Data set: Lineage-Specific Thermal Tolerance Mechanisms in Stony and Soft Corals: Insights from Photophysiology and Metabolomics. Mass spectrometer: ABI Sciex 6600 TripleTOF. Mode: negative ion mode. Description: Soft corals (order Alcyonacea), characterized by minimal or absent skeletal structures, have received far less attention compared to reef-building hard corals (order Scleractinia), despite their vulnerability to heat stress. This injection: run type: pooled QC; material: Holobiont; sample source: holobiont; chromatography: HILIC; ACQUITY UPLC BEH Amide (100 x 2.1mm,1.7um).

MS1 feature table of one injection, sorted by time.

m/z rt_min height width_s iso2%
97.041 7.87 1.2e6 65 -
116.929 7.90 1.1e7 9 -
91.030 7.90 6.0e6 3 -
110.036 7.94 3.9e6 9 -
91.030 7.96 5.8e6 7 -
108.020 7.97 2.5e6 9 -
606.991 7.97 5.8e5 81 -
141.017 7.99 5.3e6 56 -
110.036 8.01 3.7e6 13 -
628.985 8.01 5.8e5 80 -
112.015 8.05 2.9e6 3 -
283.029 8.06 2.0e6 130 -
218.007 8.07 1.1e6 176 -
523.021 8.07 6.8e5 99 -
116.025 8.08 2.1e6 61 -
202.026 8.10 2.6e6 170 -
359.015 8.12 2.4e6 144 -
343.037 8.12 1.6e6 136 -
117.929 8.13 1.5e6 7 -
95.025 8.14 1.5e6 13 -
108.020 8.15 2.1e6 4 -
441.018 8.15 8.7e5 108 -
82.041 8.16 4.7e6 17 -
374.992 8.16 8.8e5 142 -
93.009 8.17 3.2e6 8 -
75.009 8.18 2.0e6 21 -
110.036 8.23 3.3e6 5 -
126.971 8.23 1.8e6 3 -
108.020 8.25 2.2e6 4 -
103.015 8.25 1.6e6 9 -
184.010 8.27 3.8e6 165 -
106.041 8.28 4.3e6 5 -
196.904 8.30 1.6e6 134 -
195.906 8.32 5.4e6 132 -
93.009 8.32 2.9e6 12 -
108.020 8.32 2.1e6 5 -
117.929 8.32 1.8e6 41 -
192.912 8.32 1.7e6 132 -
114.934 8.32 8.8e5 56 -
116.929 8.36 1.3e7 14 -
90.010 8.36 1.3e6 51 -
163.025 8.36 6.1e5 100 -
106.041 8.37 4.2e6 14 -
87.020 8.37 3.2e6 69 -
95.025 8.37 1.4e6 9 -
122.036 8.38 1.2e6 19 -
82.041 8.42 4.6e6 7 -
93.009 8.47 2.7e6 7 -
108.020 8.49 2.1e6 7 -
124.052 8.49 1.7e6 22 -
1067.891 8.53 7.4e5 3 -
108.020 8.55 1.8e6 3 -
110.036 8.57 3.4e6 19 -
818.263 8.58 5.5e6 3 -
829.251 8.58 1.1e6 3 -
106.041 8.59 3.8e6 5 -
899.289 8.61 1.5e6 2 -
95.025 8.61 1.4e6 7 -
116.929 8.62 9.4e6 5 -
121.030 8.62 9.2e5 133 -
99.020 8.64 8.4e6 43 -
103.015 8.65 1.6e6 9 -
106.041 8.67 3.7e6 11 -
108.020 8.72 1.8e6 9 -
122.036 8.72 1.0e6 12 -
116.929 8.73 8.7e6 7 -
93.009 8.73 2.7e6 5 -
112.015 8.74 2.7e6 10 -
95.025 8.74 1.4e6 11 -
96.970 8.79 2.0e6 28 -
127.015 8.81 1.0e6 59 -
110.036 8.82 3.3e6 12 -
100.004 8.82 2.0e6 18 -
109.041 8.84 1.6e6 17 -
79.030 8.86 1.6e6 4 -
103.015 8.86 1.6e6 5 -
116.929 8.87 8.6e6 6 -
106.041 8.87 3.3e6 9 -
78.959 8.87 1.3e6 83 -
75.009 8.91 2.5e6 95 -
93.009 8.91 2.3e6 10 -
122.036 8.92 9.1e5 7 -
94.981 8.93 1.2e6 78 -
109.041 8.94 1.4e6 3 -
95.025 8.94 1.3e6 4 -
97.041 8.94 1.1e6 18 -
116.929 8.95 9.0e6 7 -
108.020 8.95 1.8e6 15 -
103.015 8.95 1.7e6 11 -
79.030 8.95 1.6e6 7 -
106.041 8.98 3.5e6 8 -
109.041 8.98 1.6e6 9 -
110.036 8.99 3.4e6 3 -
100.004 8.99 2.0e6 7 -
94.981 8.99 1.2e6 9 -
122.036 8.99 9.2e5 8 -
141.017 9.02 4.2e6 11 -
260.963 9.03 6.1e5 81 -
82.041 9.05 5.0e6 43 -
79.030 9.07 1.5e6 5 -
89.024 9.08 7.0e5 91 -
110.036 9.11 3.3e6 8 -
79.030 9.12 1.5e6 3 -
94.981 9.13 1.1e6 3 -
122.036 9.13 9.5e5 16 -
116.026 9.14 1.4e6 7 -
109.041 9.15 1.4e6 5 -
258.927 9.15 6.5e5 67 -
338.893 9.18 1.8e6 68 -
95.025 9.20 1.3e6 18 -
116.929 9.23 7.8e6 4 -
108.020 9.24 1.7e6 7 -
103.015 9.24 1.7e6 7 -
79.030 9.24 1.4e6 7 -
98.025 9.25 2.3e6 101 -
82.041 9.27 4.9e6 11 -
106.041 9.27 3.5e6 7 -
110.036 9.28 3.2e6 9 -
87.020 9.28 2.8e6 6 -
93.009 9.28 2.0e6 5 -
116.929 9.30 7.3e6 6 -
100.004 9.30 1.9e6 9 -
110.036 9.32 3.1e6 15 -
116.025 9.33 1.4e6 7 -
141.017 9.34 4.0e6 19 -
79.030 9.34 1.4e6 5 -
103.015 9.38 1.5e6 8 -
79.030 9.38 1.4e6 3 -
106.041 9.40 3.2e6 11 -
122.036 9.44 8.1e5 8 -
79.030 9.45 1.3e6 4 -
96.970 9.46 1.3e6 28 -
100.004 9.47 2.1e6 5 -
94.981 9.47 1.3e6 13 -
79.030 9.52 1.4e6 4 -
94.981 9.52 1.3e6 3 -
116.025 9.53 1.3e6 9 -
141.017 9.54 4.4e6 11 -
100.004 9.54 2.0e6 5 -
116.929 9.56 8.3e6 12 -
82.041 9.57 5.3e6 11 -
203.023 9.57 2.9e6 176 -
95.025 9.57 1.2e6 8 -
165.019 9.58 1.8e6 172 -
350.861 9.58 8.2e5 65 -
184.938 9.59 7.9e5 66 -
135.945 9.60 1.8e6 67 -
272.883 9.63 4.3e6 77 -
110.036 9.63 2.5e6 9 -
273.883 9.63 9.3e5 77 -
137.941 9.64 8.0e5 64 -
116.929 9.66 8.5e6 4 -
141.017 9.67 4.6e6 5 -
94.981 9.69 1.3e6 11 -
100.004 9.70 2.0e6 18 -
95.025 9.70 1.2e6 8 -
174.993 9.71 1.1e6 178 -
110.036 9.73 2.6e6 9 -
79.030 9.73 1.3e6 10 -
141.017 9.75 4.3e6 4 -
164.035 9.77 1.0e6 177 -
82.041 9.79 5.2e6 9 -
141.017 9.79 4.7e6 3 -
90.010 9.80 9.9e5 5 -
310.902 9.81 1.1e6 12 -
232.979 9.81 6.7e5 13 -
292.946 9.81 6.2e5 13 -
166.984 9.83 3.8e6 95 -
304.928 9.83 8.4e5 13 -
173.958 9.84 4.1e6 15 4
91.030 9.84 4.1e6 9 -
155.947 9.84 2.0e6 14 -
156.944 9.84 1.4e6 13 -
110.036 9.85 2.7e6 4 -
234.922 9.85 1.1e6 13 -
244.961 9.85 9.4e5 12 -
293.891 9.85 9.0e5 13 -
227.006 9.85 6.9e5 92 -
232.925 9.86 1.1e7 13 -
292.892 9.86 4.3e6 13 -
294.888 9.86 7.9e5 11 -
233.924 9.87 1.7e6 13 -
370.869 9.87 9.5e5 11 -
79.030 9.88 3.8e6 6 -
108.020 9.88 1.8e6 35 -
208.935 9.88 1.4e6 18 -
256.961 9.88 8.7e5 17 -
91.030 9.89 6.1e6 3 -
87.020 9.89 4.9e6 8 -
110.036 9.89 3.3e6 3 -
210.932 9.89 6.4e5 17 -
196.994 9.90 3.4e6 15 -
286.911 9.90 7.4e5 14 -
82.041 9.91 5.3e6 9 -
105.046 9.91 1.2e6 8 -
178.984 9.91 7.2e5 15 -
110.036 9.93 3.0e6 3 -
126.971 9.94 5.6e6 9 -
115.051 9.94 2.3e6 43 -
116.025 9.96 2.8e6 12 -
